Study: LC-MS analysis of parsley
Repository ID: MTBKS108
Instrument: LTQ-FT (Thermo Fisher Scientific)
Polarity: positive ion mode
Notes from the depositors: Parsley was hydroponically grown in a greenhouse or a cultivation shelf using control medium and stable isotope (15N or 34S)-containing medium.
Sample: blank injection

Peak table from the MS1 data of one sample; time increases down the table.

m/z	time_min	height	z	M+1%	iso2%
394.925	73.80	8.0e3	-	-	-
368.601	73.80	6.3e3	-	-	-
198.185	73.80	4.9e3	-	-	-
512.272	73.83	5.1e3	-	-	-
330.336	73.83	4.7e3	-	-	-
502.628	73.87	1.1e4	-	-	-
691.126	73.93	1.6e4	-	-	-
271.188	73.93	5.4e3	-	-	-
324.207	73.97	1.0e4	-	-	-
552.897	73.97	8.5e3	-	-	-
381.243	73.97	6.2e3	-	-	-
663.453	74.00	6.3e3	-	-	-
552.881	74.03	1.6e4	-	-	-
368.590	74.03	5.5e3	-	-	-
1382.139	74.07	8.1e3	-	-	-
795.334	74.07	7.2e3	1	38	-
614.288	74.07	4.8e3	-	-	-
404.206	74.07	4.5e3	-	-	-
790.379	74.10	5.6e3	-	-	-
409.162	74.14	1.3e4	-	-	-
325.255	74.14	4.2e3	-	-	-
502.616	74.17	8.5e3	-	-	-
394.913	74.17	5.1e3	-	-	-
425.136	74.17	4.1e3	-	-	-
552.874	74.21	1.3e4	-	-	-
691.080	74.21	7.9e3	-	-	-
552.864	74.21	6.5e3	-	-	-
368.586	74.21	4.8e3	-	-	-
345.281	74.21	4.1e3	-	-	-
343.266	74.24	9.9e3	-	-	-
512.272	74.24	5.1e3	-	-	-
328.274	74.31	4.1e3	-	-	-
359.261	74.35	6.5e3	-	-	-
325.256	74.35	5.4e3	-	-	-
614.308	74.41	1.7e4	-	-	-
691.098	74.41	1.4e4	-	-	-
502.619	74.41	9.6e3	-	-	-
1105.733	74.41	6.3e3	-	-	-
368.591	74.41	4.5e3	-	-	-
346.331	74.45	4.8e3	-	-	-
614.341	74.48	1.4e4	-	-	-
324.207	74.48	1.1e4	-	-	-
198.184	74.48	4.1e3	-	-	-
614.329	74.52	1.6e4	-	-	-
691.119	74.52	1.3e4	-	-	-
368.603	74.52	5.9e3	-	-	-
614.316	74.59	1.6e4	-	-	-
552.886	74.59	1.4e4	-	-	-
502.625	74.59	9.1e3	-	-	-
789.829	74.59	8.5e3	-	-	-
1105.743	74.63	6.4e3	-	-	-
324.207	74.66	1.1e4	1	25	-
341.250	74.70	1.5e4	1	11	-
325.255	74.70	4.8e3	-	-	-
249.206	74.73	5.4e3	-	-	-
614.287	74.76	1.5e4	-	-	-
691.069	74.76	1.3e4	-	-	-
552.862	74.76	1.3e4	-	-	-
502.603	74.76	9.1e3	-	-	-
512.272	74.76	6.1e3	-	-	-
680.480	74.76	5.5e3	-	-	-
460.721	74.76	4.5e3	-	-	-
425.282	74.76	4.4e3	-	-	-
376.288	74.76	4.2e3	-	-	-
921.442	74.80	4.8e3	-	-	-
1348.919	74.80	4.6e3	-	-	-
614.308	74.84	1.6e4	-	-	-
502.619	74.84	8.6e3	-	-	-
359.261	74.84	5.7e3	-	-	-
394.919	74.84	5.7e3	-	-	-
425.293	74.84	4.5e3	-	-	-
368.588	74.84	4.3e3	-	-	-
328.275	74.87	4.0e3	-	-	-
502.638	74.91	8.5e3	-	-	-
789.846	74.91	7.1e3	-	-	-
512.272	74.91	6.7e3	-	-	-
460.748	74.91	4.5e3	-	-	-
271.188	74.94	6.0e3	-	-	-
552.871	74.98	1.2e4	-	-	-
325.256	74.98	5.0e3	-	-	-
552.858	75.01	1.3e4	-	-	-
394.899	75.01	5.1e3	-	-	-
512.272	75.05	5.9e3	-	-	-
552.907	75.09	5.9e3	-	-	-
368.592	75.09	4.3e3	-	-	-
343.266	75.12	1.1e4	1	23	-
271.188	75.12	4.9e3	-	-	-
460.713	75.12	4.2e3	-	-	-
614.276	75.15	1.3e4	-	-	-
552.851	75.15	1.2e4	-	-	-
691.056	75.15	1.1e4	-	-	-
502.594	75.15	7.9e3	-	-	-
502.608	75.19	9.3e3	-	-	-
249.206	75.19	5.3e3	-	-	-
460.726	75.19	5.3e3	-	-	-
552.866	75.22	1.5e4	-	-	-
789.822	75.26	7.0e3	-	-	-
324.207	75.30	1.1e4	-	-	-
394.911	75.33	5.8e3	-	-	-
198.185	75.33	4.9e3	-	-	-
